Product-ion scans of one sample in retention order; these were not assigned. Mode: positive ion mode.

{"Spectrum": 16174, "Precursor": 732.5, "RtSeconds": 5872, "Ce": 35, "peaks": {"256.9": 3,"301.2": 16,"309.1": 11,"353.1": 6,"361.2": 2,"363.2": 3,"389.3": 3,"407.1": 3,"459.2": 7,"529.4": 6,"546.4": 3,"547.3": 5,"583.4": 4,"593.2": 2,"611.3": 4,"629.9": 3,"656.5": 3,"665.7": 4,"670.7": 4,"671.4": 3,"672.6": 3,"673.5": 3,"686.9": 4,"696.7": 6,"697.6": 3,"713.6": 9,"714.8": 23,"715.5": 100}}

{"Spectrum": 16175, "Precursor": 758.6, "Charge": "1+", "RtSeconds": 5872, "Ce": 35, "peaks": {"275.4": 24,"277.1": 21,"281.3": 20,"282.0": 21,"290.0": 26,"317.4": 24,"353.1": 19,"387.2": 27,"397.1": 31,"443.5": 43,"451.2": 19,"501.3": 36,"506.1": 32,"529.5": 25,"547.3": 21,"586.7": 36,"611.3": 22,"626.7": 39,"657.2": 45,"660.7": 30,"699.7": 38,"700.6": 28,"711.7": 20,"717.0": 29,"718.2": 29,"722.4": 22,"740.6": 100,"741.5": 55}}

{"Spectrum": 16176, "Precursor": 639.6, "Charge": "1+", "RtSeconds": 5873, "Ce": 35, "peaks": {"215.1": 13,"265.5": 12,"285.5": 19,"307.0": 28,"308.2": 11,"333.4": 42,"335.4": 64,"367.0": 12,"369.5": 12,"371.3": 16,"373.3": 23,"376.1": 28,"388.4": 21,"389.4": 17,"390.5": 38,"391.4": 35,"409.0": 19,"411.4": 12,"511.4": 17,"537.6": 16,"553.3": 28,"567.3": 13,"575.8": 14,"607.6": 21,"612.6": 22,"613.6": 22,"622.5": 16,"623.4": 100}}

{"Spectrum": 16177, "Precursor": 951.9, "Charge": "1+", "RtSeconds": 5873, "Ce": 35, "peaks": {"347.0": 4,"431.0": 6,"451.1": 2,"502.9": 2,"533.5": 3,"571.5": 3,"615.1": 3,"697.7": 32,"701.4": 7,"707.6": 6,"745.6": 2,"934.8": 6,"935.9": 100}}

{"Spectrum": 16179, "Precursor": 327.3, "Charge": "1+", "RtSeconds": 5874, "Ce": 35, "peaks": {"128.9": 3,"158.0": 2,"213.2": 3,"214.1": 3,"227.2": 2,"228.1": 4,"249.1": 3,"250.3": 6,"282.3": 10,"292.2": 4,"310.2": 100}}

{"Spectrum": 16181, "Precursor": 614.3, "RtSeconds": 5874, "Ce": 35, "peaks": {"234.9": 16,"297.8": 10,"300.8": 16,"307.5": 35,"315.1": 10,"363.7": 12,"371.6": 15,"389.4": 12,"415.1": 68,"423.4": 15,"461.6": 10,"469.1": 10,"470.6": 16,"489.4": 11,"493.4": 10,"505.1": 12,"527.1": 13,"529.2": 20,"531.0": 16,"547.2": 12,"551.1": 13,"553.2": 12,"565.2": 16,"567.5": 26,"572.0": 15,"595.6": 38,"596.7": 60,"597.4": 100}}

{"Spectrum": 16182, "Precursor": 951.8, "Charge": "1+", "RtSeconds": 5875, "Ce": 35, "peaks": {"407.1": 3,"431.2": 8,"503.4": 3,"515.4": 3,"633.5": 3,"635.3": 5,"685.2": 2,"697.7": 36,"699.5": 3,"701.7": 3,"773.5": 4,"935.8": 100,"951.6": 2}}

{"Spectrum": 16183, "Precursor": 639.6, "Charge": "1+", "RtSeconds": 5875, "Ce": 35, "peaks": {"271.1": 14,"283.1": 17,"285.0": 11,"333.5": 28,"334.5": 40,"335.4": 47,"352.2": 13,"371.3": 15,"372.5": 19,"373.6": 21,"389.1": 28,"390.4": 34,"391.4": 50,"406.9": 14,"408.3": 26,"409.5": 15,"413.4": 9,"449.5": 11,"495.5": 10,"520.5": 10,"573.4": 13,"595.2": 25,"600.5": 19,"605.2": 9,"612.5": 28,"613.6": 11,"622.6": 61,"623.5": 100}}

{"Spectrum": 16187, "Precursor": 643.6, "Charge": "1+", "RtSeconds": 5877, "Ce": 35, "peaks": {"222.9": 10,"231.0": 7,"308.4": 7,"325.3": 6,"327.1": 5,"333.4": 13,"335.5": 100,"336.6": 26,"343.3": 6,"371.9": 5,"382.2": 5,"393.3": 6,"435.2": 7,"453.3": 11,"455.5": 6,"463.1": 6,"471.3": 5,"505.9": 6,"555.5": 11,"569.4": 11,"579.2": 6,"585.9": 6,"590.3": 6,"594.3": 8,"607.3": 5,"625.1": 36,"625.8": 15,"643.7": 17}}

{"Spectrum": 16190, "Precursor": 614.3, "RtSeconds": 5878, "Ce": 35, "peaks": {"233.5": 8,"264.4": 14,"272.7": 7,"305.4": 17,"307.0": 39,"309.3": 14,"399.0": 11,"409.0": 8,"414.7": 8,"415.3": 34,"439.3": 14,"455.9": 7,"491.1": 8,"510.2": 6,"521.0": 11,"523.5": 6,"560.9": 22,"562.4": 6,"564.3": 18,"565.1": 10,"567.6": 19,"572.9": 14,"577.5": 6,"578.9": 15,"582.5": 9,"595.7": 39,"596.5": 66,"597.4": 100}}

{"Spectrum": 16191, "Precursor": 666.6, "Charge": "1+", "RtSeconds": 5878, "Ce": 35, "peaks": {"327.3": 25,"332.2": 28,"343.5": 32,"356.4": 26,"370.2": 58,"390.4": 26,"440.5": 51,"475.4": 40,"476.3": 55,"478.8": 25,"484.6": 29,"487.1": 33,"493.2": 27,"513.5": 43,"515.8": 47,"551.5": 25,"553.4": 27,"577.7": 43,"587.9": 60,"596.9": 30,"618.9": 33,"623.1": 75,"630.7": 52,"633.1": 100,"641.5": 27,"649.2": 35,"650.2": 96,"650.8": 67}}

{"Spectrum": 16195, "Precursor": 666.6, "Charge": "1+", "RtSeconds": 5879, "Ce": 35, "peaks": {"210.4": 23,"311.2": 24,"324.3": 48,"344.3": 48,"400.5": 26,"410.5": 30,"420.5": 29,"527.9": 51,"530.9": 35,"533.1": 38,"550.3": 24,"570.2": 47,"595.4": 47,"599.4": 32,"602.6": 49,"603.6": 23,"608.3": 63,"609.5": 37,"610.4": 100,"613.8": 23,"617.5": 42,"622.6": 43,"630.9": 92,"631.7": 33,"642.7": 65,"647.4": 100,"648.4": 78,"649.4": 97}}

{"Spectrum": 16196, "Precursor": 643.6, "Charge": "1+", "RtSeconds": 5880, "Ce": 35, "peaks": {"273.7": 4,"308.3": 4,"309.4": 3,"325.2": 4,"334.1": 4,"335.4": 100,"336.3": 20,"337.3": 5,"351.0": 3,"355.4": 4,"375.6": 3,"392.3": 4,"401.5": 3,"455.3": 4,"469.6": 3,"471.4": 6,"481.6": 3,"487.2": 5,"489.9": 4,"558.4": 3,"597.7": 5,"599.7": 10,"607.5": 4,"611.9": 4,"612.9": 5,"625.4": 41,"626.4": 7,"643.7": 12}}

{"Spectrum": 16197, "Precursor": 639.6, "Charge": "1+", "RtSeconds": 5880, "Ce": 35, "peaks": {"204.9": 11,"219.1": 6,"220.9": 3,"249.2": 5,"283.2": 6,"287.2": 4,"311.4": 9,"343.2": 6,"359.1": 4,"369.3": 9,"371.3": 12,"373.1": 4,"375.5": 4,"387.1": 24,"389.3": 73,"395.4": 4,"397.3": 3,"406.9": 60,"407.6": 9,"417.3": 3,"430.0": 6,"449.3": 3,"471.5": 4,"486.7": 3,"502.8": 4,"579.6": 4,"611.7": 19,"621.5": 100}}

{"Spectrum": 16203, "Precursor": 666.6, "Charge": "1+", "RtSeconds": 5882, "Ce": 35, "peaks": {"256.0": 12,"311.3": 15,"321.3": 23,"323.3": 12,"345.1": 15,"403.4": 35,"404.3": 18,"412.4": 18,"449.4": 12,"475.6": 12,"518.4": 18,"568.6": 17,"575.5": 19,"592.3": 31,"598.6": 28,"599.2": 22,"602.9": 34,"604.7": 23,"607.5": 24,"609.2": 17,"610.4": 12,"617.0": 16,"618.0": 13,"620.2": 51,"630.7": 15,"631.4": 60,"634.0": 51,"648.6": 100}}

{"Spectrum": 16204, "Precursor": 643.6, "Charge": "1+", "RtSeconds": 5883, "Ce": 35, "peaks": {"308.4": 9,"335.4": 100,"336.4": 15,"337.0": 9,"367.3": 3,"389.5": 3,"390.7": 7,"391.3": 4,"393.3": 8,"409.5": 3,"417.6": 3,"433.3": 3,"439.2": 4,"466.4": 5,"479.6": 3,"481.2": 4,"499.3": 3,"513.2": 4,"551.2": 3,"569.5": 3,"587.4": 4,"594.3": 4,"607.3": 4,"616.9": 10,"624.9": 6,"625.5": 13,"626.6": 3,"643.7": 10}}

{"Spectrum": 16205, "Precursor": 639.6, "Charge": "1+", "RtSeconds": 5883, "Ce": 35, "peaks": {"204.9": 6,"207.3": 5,"283.4": 4,"311.3": 12,"341.4": 5,"355.4": 5,"369.2": 16,"371.2": 19,"373.3": 5,"387.2": 28,"389.2": 96,"406.5": 22,"407.1": 40,"430.0": 5,"435.4": 4,"447.1": 4,"449.4": 4,"509.3": 4,"533.4": 4,"542.0": 5,"551.5": 4,"553.6": 4,"563.0": 7,"565.4": 5,"593.4": 4,"607.9": 5,"611.6": 20,"621.4": 100}}

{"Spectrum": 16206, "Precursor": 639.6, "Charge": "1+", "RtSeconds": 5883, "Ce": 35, "peaks": {"331.5": 14,"333.4": 31,"361.3": 12,"370.7": 24,"371.4": 9,"387.1": 15,"388.1": 19,"389.2": 97,"390.3": 100,"405.6": 9,"406.9": 24,"408.0": 34,"419.3": 11,"430.2": 19,"459.0": 9,"468.2": 10,"527.3": 9,"562.2": 13,"573.2": 14,"594.7": 13,"604.8": 10,"605.5": 10,"609.3": 10,"611.6": 22,"612.6": 39,"621.4": 67,"622.5": 65,"623.2": 35}}

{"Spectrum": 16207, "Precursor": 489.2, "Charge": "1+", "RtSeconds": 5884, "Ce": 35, "peaks": {"141.7": 10,"155.0": 20,"163.0": 12,"181.2": 20,"197.1": 22,"207.2": 19,"216.9": 9,"225.2": 16,"229.1": 70,"247.0": 18,"249.0": 16,"263.2": 13,"265.1": 16,"267.0": 12,"293.1": 77,"302.2": 15,"323.3": 10,"333.4": 10,"341.5": 9,"349.2": 9,"369.3": 26,"382.7": 9,"383.3": 71,"401.2": 10,"419.1": 10,"431.3": 15,"442.9": 10,"471.3": 100}}

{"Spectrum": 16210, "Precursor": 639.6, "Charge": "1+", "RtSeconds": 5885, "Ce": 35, "peaks": {"191.0": 4,"204.9": 11,"219.0": 9,"247.0": 8,"267.1": 9,"277.0": 5,"303.3": 4,"312.5": 7,"355.2": 4,"369.3": 18,"371.1": 15,"373.3": 4,"387.3": 21,"389.3": 100,"404.6": 5,"406.8": 81,"409.3": 5,"430.0": 5,"453.2": 4,"456.8": 4,"475.3": 6,"509.3": 4,"551.5": 6,"593.2": 4,"603.5": 4,"611.5": 21,"621.4": 96,"622.3": 5}}

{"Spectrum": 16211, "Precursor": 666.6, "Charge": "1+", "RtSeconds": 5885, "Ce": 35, "peaks": {"311.5": 20,"325.2": 19,"333.6": 13,"368.9": 10,"385.3": 8,"387.3": 8,"403.3": 20,"415.2": 20,"417.3": 12,"423.5": 11,"439.6": 10,"463.0": 17,"470.3": 8,"479.4": 12,"487.1": 11,"539.4": 8,"545.2": 8,"559.6": 11,"561.6": 9,"578.4": 10,"593.5": 10,"599.4": 10,"607.4": 14,"613.2": 10,"621.4": 31,"648.8": 27,"649.6": 100,"650.3": 13}}

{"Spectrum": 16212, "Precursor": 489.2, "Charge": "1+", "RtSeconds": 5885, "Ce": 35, "peaks": {"143.0": 11,"207.0": 25,"209.2": 25,"214.3": 7,"229.1": 40,"232.9": 13,"247.0": 19,"249.2": 8,"265.2": 10,"269.1": 6,"271.1": 11,"281.2": 7,"285.2": 6,"292.5": 8,"293.2": 35,"329.0": 6,"335.4": 6,"369.1": 40,"375.6": 6,"383.2": 100,"429.4": 18,"431.4": 11,"457.5": 9,"470.4": 6,"471.3": 24,"472.2": 9,"480.2": 15,"489.2": 8}}

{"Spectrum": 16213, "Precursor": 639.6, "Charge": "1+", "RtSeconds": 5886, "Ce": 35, "peaks": {"205.1": 10,"221.1": 14,"282.2": 14,"283.5": 11,"292.4": 10,"308.5": 12,"331.4": 9,"333.4": 32,"356.3": 9,"369.3": 26,"370.5": 15,"371.2": 30,"372.3": 9,"387.6": 25,"388.3": 20,"389.3": 100,"390.4": 62,"406.7": 36,"407.9": 69,"429.9": 20,"458.2": 9,"549.5": 20,"591.3": 21,"594.7": 12,"596.3": 9,"612.7": 26,"621.4": 59,"622.5": 88}}

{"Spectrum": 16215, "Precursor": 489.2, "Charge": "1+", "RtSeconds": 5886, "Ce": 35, "peaks": {"155.1": 6,"169.2": 5,"172.9": 8,"185.1": 13,"194.9": 6,"197.2": 9,"207.0": 30,"209.1": 21,"225.3": 6,"229.0": 40,"238.8": 5,"247.2": 11,"265.2": 19,"282.9": 6,"287.2": 5,"293.1": 55,"306.8": 6,"317.4": 5,"369.2": 33,"383.2": 100,"429.3": 6,"431.4": 9,"443.5": 7,"445.2": 12,"447.4": 4,"470.4": 11,"471.4": 28,"480.6": 7}}

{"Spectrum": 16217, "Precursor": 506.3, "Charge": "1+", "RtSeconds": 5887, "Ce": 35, "peaks": {"151.3": 13,"207.3": 15,"225.1": 26,"256.3": 55,"266.3": 16,"282.6": 13,"284.3": 15,"296.1": 31,"324.1": 13,"361.3": 16,"364.2": 20,"374.2": 16,"399.3": 13,"400.4": 25,"408.5": 24,"411.5": 14,"444.6": 28,"447.6": 14,"452.0": 16,"460.3": 18,"461.3": 31,"462.6": 28,"464.8": 13,"470.5": 24,"487.5": 45,"488.6": 100,"489.6": 16,"506.2": 18}}

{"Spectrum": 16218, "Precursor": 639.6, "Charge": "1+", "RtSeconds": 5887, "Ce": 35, "peaks": {"178.5": 5,"205.2": 9,"282.4": 20,"283.4": 6,"333.5": 10,"369.2": 7,"369.9": 8,"371.0": 18,"372.3": 20,"386.9": 12,"387.9": 22,"389.2": 28,"390.3": 39,"406.4": 10,"407.1": 19,"407.9": 18,"430.7": 6,"511.8": 8,"567.4": 6,"592.2": 9,"594.9": 8,"604.4": 6,"605.4": 15,"609.2": 10,"611.7": 15,"621.5": 26,"622.3": 100,"623.4": 19}}

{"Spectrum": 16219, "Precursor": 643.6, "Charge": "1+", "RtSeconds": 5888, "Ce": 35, "peaks": {"237.2": 8,"249.1": 15,"295.1": 9,"335.4": 80,"336.5": 61,"337.6": 28,"343.3": 9,"345.2": 7,"362.9": 12,"373.2": 9,"379.5": 11,"410.9": 9,"459.3": 30,"469.1": 16,"505.7": 9,"515.7": 11,"523.2": 10,"549.4": 9,"559.1": 12,"577.4": 21,"586.5": 8,"598.5": 18,"602.8": 16,"608.1": 23,"612.7": 8,"626.2": 81,"627.4": 100,"643.9": 9}}

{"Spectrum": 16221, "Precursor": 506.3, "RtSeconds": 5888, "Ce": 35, "peaks": {"164.3": 6,"180.9": 10,"181.5": 13,"185.2": 12,"229.2": 7,"250.2": 9,"285.3": 9,"295.3": 8,"307.3": 7,"308.3": 8,"313.3": 14,"347.2": 7,"363.1": 7,"404.4": 12,"417.6": 11,"434.5": 9,"443.7": 21,"446.6": 10,"448.7": 8,"452.4": 9,"460.3": 8,"463.6": 8,"465.5": 9,"469.5": 10,"470.3": 9,"487.9": 100,"488.6": 10,"506.3": 13}}

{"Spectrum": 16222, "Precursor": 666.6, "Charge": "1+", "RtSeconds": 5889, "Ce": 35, "peaks": {"299.0": 9,"328.9": 27,"333.2": 11,"334.9": 14,"337.5": 10,"367.0": 8,"389.1": 8,"405.6": 10,"423.4": 10,"429.2": 27,"461.2": 10,"477.3": 11,"481.4": 9,"549.1": 8,"564.1": 8,"568.6": 10,"587.6": 9,"591.4": 9,"593.0": 16,"603.1": 11,"607.8": 9,"609.3": 10,"618.6": 15,"621.5": 10,"631.4": 18,"639.4": 11,"649.5": 100,"650.6": 9}}

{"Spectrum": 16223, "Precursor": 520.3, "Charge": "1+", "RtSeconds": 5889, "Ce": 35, "peaks": {"293.0": 3,"369.0": 14,"383.1": 7,"489.1": 100,"501.5": 3,"502.8": 3}}

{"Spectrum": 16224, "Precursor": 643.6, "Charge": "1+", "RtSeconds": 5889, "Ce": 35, "peaks": {"207.7": 11,"237.1": 16,"281.5": 17,"298.9": 12,"335.6": 75,"336.6": 30,"338.2": 29,"361.2": 11,"429.0": 12,"459.3": 34,"469.4": 15,"495.2": 11,"504.9": 12,"523.6": 25,"535.5": 18,"561.7": 11,"575.6": 23,"582.5": 14,"585.8": 13,"586.6": 28,"590.5": 18,"598.3": 30,"603.5": 12,"608.4": 31,"609.1": 35,"626.5": 100,"627.4": 16,"643.8": 16}}

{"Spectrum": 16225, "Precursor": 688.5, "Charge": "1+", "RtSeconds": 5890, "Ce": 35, "peaks": {"257.1": 2,"264.8": 3,"301.2": 8,"353.0": 2,"355.1": 2,"372.1": 3,"375.5": 2,"429.2": 2,"437.0": 2,"447.2": 2,"451.3": 5,"487.2": 2,"503.2": 7,"539.3": 5,"553.4": 2,"558.4": 2,"565.2": 5,"625.6": 3,"627.3": 3,"628.2": 3,"652.0": 2,"657.3": 10,"669.5": 4,"671.2": 100,"671.9": 2}}

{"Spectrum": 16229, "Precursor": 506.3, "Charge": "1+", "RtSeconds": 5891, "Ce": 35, "peaks": {"151.2": 12,"165.3": 15,"200.9": 13,"251.3": 20,"253.1": 31,"258.3": 15,"270.1": 22,"271.1": 28,"303.1": 16,"330.2": 31,"340.4": 12,"348.5": 13,"350.2": 12,"400.7": 15,"420.6": 14,"446.5": 21,"448.5": 21,"449.9": 21,"460.1": 32,"464.5": 12,"469.9": 20,"474.9": 28,"477.9": 23,"487.6": 20,"488.5": 100,"489.3": 24,"491.5": 14,"497.2": 17}}

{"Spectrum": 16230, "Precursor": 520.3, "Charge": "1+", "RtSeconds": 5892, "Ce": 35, "peaks": {"293.2": 6,"369.2": 8,"383.2": 3,"419.2": 2,"489.1": 100,"501.8": 7,"502.6": 3}}

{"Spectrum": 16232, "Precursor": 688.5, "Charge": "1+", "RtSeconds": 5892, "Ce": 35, "peaks": {"257.2": 5,"301.2": 7,"309.0": 10,"337.3": 3,"352.9": 2,"372.9": 3,"439.4": 2,"441.0": 3,"451.5": 3,"469.2": 4,"485.5": 3,"503.3": 7,"536.0": 2,"567.4": 3,"583.0": 4,"625.7": 2,"629.4": 2,"639.3": 3,"642.2": 2,"643.0": 3,"644.1": 2,"657.5": 3,"669.9": 6,"670.7": 17,"671.4": 100}}

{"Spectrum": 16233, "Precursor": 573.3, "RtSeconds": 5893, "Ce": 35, "peaks": {"210.9": 4,"228.2": 3,"251.2": 3,"255.3": 4,"297.9": 3,"305.9": 4,"327.4": 5,"348.4": 4,"353.3": 3,"358.9": 3,"368.3": 3,"369.2": 17,"383.2": 9,"385.4": 5,"395.5": 6,"415.4": 4,"427.5": 4,"443.2": 7,"449.9": 3,"456.2": 3,"473.5": 6,"489.1": 100,"509.5": 8,"515.4": 3,"527.0": 8,"537.3": 8,"554.2": 20,"555.3": 45}}

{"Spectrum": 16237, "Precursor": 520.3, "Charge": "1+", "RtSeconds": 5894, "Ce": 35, "peaks": {"249.3": 2,"293.0": 2,"369.0": 12,"383.2": 4,"489.2": 100,"503.1": 2}}

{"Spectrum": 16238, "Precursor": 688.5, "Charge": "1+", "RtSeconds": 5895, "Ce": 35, "peaks": {"221.1": 3,"257.0": 3,"264.9": 4,"283.0": 3,"300.9": 3,"357.2": 2,"373.1": 3,"459.3": 2,"503.4": 9,"583.0": 4,"585.1": 2,"627.3": 3,"653.1": 3,"670.4": 19,"671.4": 100}}

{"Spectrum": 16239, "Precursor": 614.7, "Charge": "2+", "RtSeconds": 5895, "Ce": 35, "peaks": {"305.6": 10,"307.4": 55,"321.3": 10,"341.1": 12,"352.7": 12,"368.3": 12,"387.4": 11,"391.0": 10,"415.4": 18,"419.7": 13,"467.5": 11,"479.0": 23,"484.4": 12,"489.7": 10,"520.6": 21,"527.5": 11,"539.6": 27,"547.4": 9,"551.2": 11,"565.4": 32,"568.4": 35,"571.4": 10,"578.2": 14,"579.4": 23,"583.1": 29,"587.0": 10,"596.7": 71,"597.4": 100}}

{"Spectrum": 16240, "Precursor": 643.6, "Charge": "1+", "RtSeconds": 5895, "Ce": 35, "peaks": {"267.0": 9,"287.7": 9,"335.4": 26,"336.6": 32,"347.4": 11,"353.3": 12,"360.4": 9,"363.6": 9,"415.2": 13,"429.3": 9,"432.1": 15,"459.4": 31,"507.4": 9,"554.5": 11,"559.3": 10,"573.4": 24,"577.5": 11,"581.2": 21,"584.5": 9,"587.6": 12,"590.1": 19,"598.1": 12,"608.4": 41,"612.0": 9,"612.8": 16,"626.3": 63,"627.3": 100,"643.7": 20}}

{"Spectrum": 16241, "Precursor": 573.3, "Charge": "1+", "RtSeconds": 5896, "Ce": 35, "peaks": {"177.1": 3,"179.0": 5,"211.1": 3,"236.9": 3,"249.2": 3,"269.3": 3,"271.1": 5,"279.2": 3,"293.2": 8,"301.2": 3,"311.3": 3,"323.2": 3,"369.1": 6,"385.2": 3,"415.5": 3,"434.7": 2,"441.6": 4,"487.6": 5,"489.1": 100,"499.5": 3,"509.2": 4,"513.4": 7,"519.4": 3,"522.8": 5,"537.1": 12,"541.5": 6,"554.6": 12,"555.4": 24}}

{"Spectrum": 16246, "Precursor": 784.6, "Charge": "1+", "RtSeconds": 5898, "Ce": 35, "peaks": {"218.0": 40,"271.3": 34,"287.3": 32,"418.1": 80,"431.5": 34,"463.0": 36,"464.4": 51,"469.5": 34,"501.6": 36,"502.2": 38,"504.4": 100,"522.5": 57,"609.8": 42,"616.1": 44,"637.5": 43,"643.5": 46,"670.7": 65,"698.7": 63,"713.6": 33,"717.2": 63,"719.0": 43,"724.4": 55,"731.2": 41,"740.8": 33,"741.7": 58,"749.0": 39,"754.7": 36,"766.4": 86}}

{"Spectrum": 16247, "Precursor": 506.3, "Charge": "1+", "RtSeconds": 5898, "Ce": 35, "peaks": {"193.2": 16,"197.1": 7,"209.2": 9,"236.9": 7,"255.1": 7,"282.8": 7,"285.2": 12,"291.6": 6,"296.5": 7,"329.2": 8,"358.2": 16,"375.3": 6,"381.4": 8,"389.8": 13,"393.4": 7,"396.7": 9,"403.3": 13,"405.4": 8,"421.4": 7,"433.4": 14,"447.7": 9,"449.2": 38,"461.6": 7,"463.6": 7,"475.6": 8,"488.2": 7,"489.4": 100,"490.5": 19}}

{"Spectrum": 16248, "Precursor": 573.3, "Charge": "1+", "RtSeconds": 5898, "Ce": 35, "peaks": {"209.1": 4,"253.2": 4,"255.2": 4,"293.1": 5,"310.2": 4,"351.2": 4,"354.2": 5,"361.1": 5,"368.9": 4,"382.7": 5,"395.1": 6,"397.2": 6,"400.9": 4,"425.4": 4,"443.4": 5,"459.3": 4,"483.4": 11,"489.0": 100,"498.6": 4,"499.4": 6,"509.1": 4,"511.1": 4,"511.9": 4,"515.4": 7,"537.0": 10,"540.5": 4,"554.5": 23,"555.6": 34}}

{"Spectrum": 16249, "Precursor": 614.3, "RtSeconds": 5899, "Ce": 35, "peaks": {"193.1": 7,"265.0": 12,"272.7": 12,"283.2": 7,"305.3": 11,"306.3": 9,"307.4": 45,"311.1": 8,"315.3": 10,"327.1": 8,"367.5": 10,"415.3": 22,"418.8": 8,"455.0": 7,"493.2": 11,"494.5": 9,"495.9": 8,"519.2": 13,"520.7": 12,"554.8": 12,"567.7": 31,"572.4": 11,"573.3": 8,"578.0": 7,"583.1": 19,"595.4": 56,"596.4": 34,"597.2": 100}}

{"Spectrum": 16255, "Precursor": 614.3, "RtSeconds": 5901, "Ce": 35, "peaks": {"265.2": 10,"280.4": 8,"283.2": 7,"295.3": 12,"305.3": 7,"307.3": 68,"308.3": 17,"319.1": 8,"331.4": 7,"349.4": 7,"415.4": 19,"445.4": 11,"454.4": 21,"493.2": 7,"514.1": 7,"521.3": 7,"525.5": 6,"551.4": 9,"553.5": 9,"560.6": 19,"567.5": 14,"568.4": 9,"569.6": 8,"572.4": 7,"578.7": 9,"595.4": 40,"596.3": 39,"597.4": 100}}

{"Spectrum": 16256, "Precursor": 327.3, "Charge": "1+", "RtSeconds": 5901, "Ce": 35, "peaks": {"108.9": 2,"214.1": 5,"228.1": 5,"249.3": 3,"250.2": 7,"282.2": 100,"292.2": 5,"300.3": 2,"309.6": 12,"310.3": 79}}

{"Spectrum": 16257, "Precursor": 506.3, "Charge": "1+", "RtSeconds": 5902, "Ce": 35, "peaks": {"266.5": 8,"271.2": 24,"284.6": 12,"287.9": 9,"296.5": 9,"297.3": 10,"307.3": 17,"335.2": 12,"338.5": 9,"344.9": 11,"349.2": 8,"350.2": 8,"352.8": 8,"361.3": 11,"367.5": 7,"384.2": 11,"417.6": 27,"422.4": 9,"433.3": 8,"445.5": 7,"448.3": 14,"449.4": 26,"463.6": 18,"471.4": 9,"488.3": 24,"489.3": 100,"490.4": 18,"497.8": 15}}

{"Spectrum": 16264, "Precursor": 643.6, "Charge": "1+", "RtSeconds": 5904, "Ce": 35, "peaks": {"267.1": 7,"283.4": 4,"308.5": 3,"325.2": 3,"335.4": 100,"336.4": 41,"340.9": 4,"351.4": 7,"379.4": 3,"417.2": 4,"456.1": 3,"466.5": 5,"499.6": 3,"527.8": 3,"537.3": 4,"547.3": 3,"555.3": 4,"557.5": 3,"565.5": 3,"582.8": 4,"583.7": 3,"590.4": 3,"596.8": 5,"597.7": 5,"607.4": 3,"608.4": 3,"625.4": 24,"643.9": 10}}

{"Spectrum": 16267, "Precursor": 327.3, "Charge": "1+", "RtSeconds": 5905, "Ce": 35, "peaks": {"214.1": 2,"227.1": 2,"228.1": 3,"249.4": 3,"250.2": 5,"282.3": 100,"310.2": 63,"310.8": 4}}

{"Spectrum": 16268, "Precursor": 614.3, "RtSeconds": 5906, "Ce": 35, "peaks": {"191.2": 9,"205.2": 6,"294.2": 5,"295.9": 9,"305.5": 6,"306.2": 9,"307.4": 50,"308.4": 9,"311.3": 7,"320.1": 11,"327.2": 7,"333.6": 11,"341.1": 5,"353.0": 6,"367.3": 6,"421.6": 11,"443.1": 5,"469.5": 9,"505.2": 6,"509.6": 6,"546.3": 6,"547.3": 5,"561.2": 17,"567.6": 13,"568.4": 8,"579.2": 12,"595.7": 24,"597.2": 100}}

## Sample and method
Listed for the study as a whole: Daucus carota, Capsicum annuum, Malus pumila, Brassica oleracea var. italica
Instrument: LTQ-FT (Thermo Fisher Scientific)
Run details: isolate: KDRI2022_SE62_KP007; tissue: flesh of fruit; organism: Vitis sp.
Title: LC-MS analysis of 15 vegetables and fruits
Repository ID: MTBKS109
